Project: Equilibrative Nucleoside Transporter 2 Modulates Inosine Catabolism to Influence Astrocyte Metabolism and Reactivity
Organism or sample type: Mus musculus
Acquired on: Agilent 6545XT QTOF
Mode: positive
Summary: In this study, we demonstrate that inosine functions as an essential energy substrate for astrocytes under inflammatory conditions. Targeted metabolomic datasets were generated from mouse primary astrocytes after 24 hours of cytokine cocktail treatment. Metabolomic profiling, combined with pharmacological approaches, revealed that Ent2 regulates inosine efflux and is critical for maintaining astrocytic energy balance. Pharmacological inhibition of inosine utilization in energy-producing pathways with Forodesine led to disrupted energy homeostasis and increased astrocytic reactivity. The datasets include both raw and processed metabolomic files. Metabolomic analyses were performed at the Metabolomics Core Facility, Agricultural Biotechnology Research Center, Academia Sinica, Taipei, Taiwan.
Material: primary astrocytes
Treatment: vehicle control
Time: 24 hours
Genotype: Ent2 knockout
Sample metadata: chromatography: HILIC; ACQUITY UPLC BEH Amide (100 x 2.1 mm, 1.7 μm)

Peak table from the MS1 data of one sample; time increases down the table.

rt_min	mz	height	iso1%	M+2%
1.78	235.020	3.4e2	-	-
1.78	185.127	3.3e2	-	-
1.79	223.977	7.4e2	-	-
1.79	450.008	3.5e2	-	-
1.79	151.114	3.2e2	-	-
1.80	103.051	5.0e2	-	-
1.81	110.096	5.4e2	-	-
1.82	115.123	1.4e3	-	-
1.82	228.226	1.1e3	-	-
1.82	339.140	8.6e2	-	-
1.82	100.077	5.8e2	-	-
1.82	251.982	3.7e2	-	-
1.82	108.081	3.6e2	-	-
1.82	199.192	3.0e2	-	-
1.83	86.096	1.4e3	-	-
1.83	200.095	1.3e3	-	-
1.83	160.030	6.0e2	-	-
1.83	93.044	1.1e3	-	-
1.83	167.106	9.0e2	-	-
1.83	241.003	4.0e2	-	-
1.83	181.010	4.0e2	-	-
1.83	208.071	3.4e2	-	-
1.84	97.065	1.0e3	-	-
1.84	100.113	7.6e2	-	-
1.84	86.071	6.0e2	-	-
1.84	83.085	5.4e2	-	-
1.84	95.024	4.9e2	-	-
1.84	370.106	3.4e2	-	-
1.85	122.081	1.4e3	-	-
1.85	175.001	7.5e2	-	-
1.85	196.144	7.5e2	-	-
1.85	247.074	6.2e2	-	-
1.85	198.196	4.5e2	-	-
1.85	157.134	4.0e2	-	-
1.86	118.122	6.8e2	-	-
1.86	55.054	6.6e2	-	-
1.86	180.102	3.5e2	-	-
1.87	154.133	1.3e3	-	-
1.87	253.061	8.2e2	-	-
1.87	376.183	7.9e2	-	-
1.87	128.071	7.0e2	-	-
1.87	112.076	5.7e2	-	-
1.87	70.065	5.1e2	-	-
1.87	166.086	4.6e2	-	-
1.87	155.070	4.5e2	-	-
1.88	272.185	1.4e3	-	-
1.88	80.948	8.7e2	-	-
1.88	96.922	7.0e2	-	-
1.88	240.101	6.5e2	-	-
1.88	99.055	5.2e2	-	-
1.88	189.073	5.0e2	-	-
1.88	102.091	4.6e2	-	-
1.88	158.027	4.5e2	-	-
1.88	185.165	1.4e3	-	-
1.88	213.068	1.4e3	-	-
1.88	104.071	1.0e3	-	-
1.88	129.102	9.4e2	-	-
1.88	120.020	9.0e2	-	-
1.88	159.059	8.5e2	-	-
1.88	427.377	7.2e2	-	-
1.88	228.193	5.8e2	-	-
1.88	169.086	5.4e2	-	-
1.88	352.043	4.3e2	-	-
1.88	85.050	3.8e2	-	-
1.88	299.015	3.6e2	-	-
1.88	98.060	3.2e2	-	-
1.88	226.180	3.0e2	-	-
1.89	149.024	1.4e3	-	-
1.89	239.015	1.1e3	-	-
1.89	116.053	1.0e3	-	-
1.89	91.054	9.6e2	-	-
1.89	112.895	9.3e2	-	-
1.89	225.035	9.3e2	-	-
1.89	399.346	8.9e2	-	-
1.89	244.011	8.1e2	-	-
1.89	165.010	7.6e2	-	-
1.89	183.996	7.3e2	-	-
1.89	183.022	6.8e2	-	-
1.89	113.059	6.2e2	-	-
1.89	207.026	6.2e2	-	-
1.89	101.060	5.9e2	-	-
1.89	391.284	5.9e2	-	-
1.89	330.056	5.5e2	-	-
1.89	85.028	5.4e2	-	-
1.89	111.042	5.1e2	-	-
1.89	343.005	4.9e2	-	-
1.89	193.994	4.3e2	-	-
1.90	141.010	1.0e3	-	-
1.90	118.065	9.5e2	-	-
1.91	446.052	1.3e3	-	-
1.91	444.056	1.2e3	-	-
1.91	713.064	9.5e2	-	-
1.91	711.067	9.0e2	-	-
1.91	393.050	8.8e2	-	-
1.91	715.061	8.1e2	-	-
1.91	499.056	7.5e2	-	-
1.91	448.050	7.1e2	-	-
1.91	497.059	5.4e2	-	-
1.91	717.059	4.9e2	-	-
1.91	709.071	4.2e2	-	-
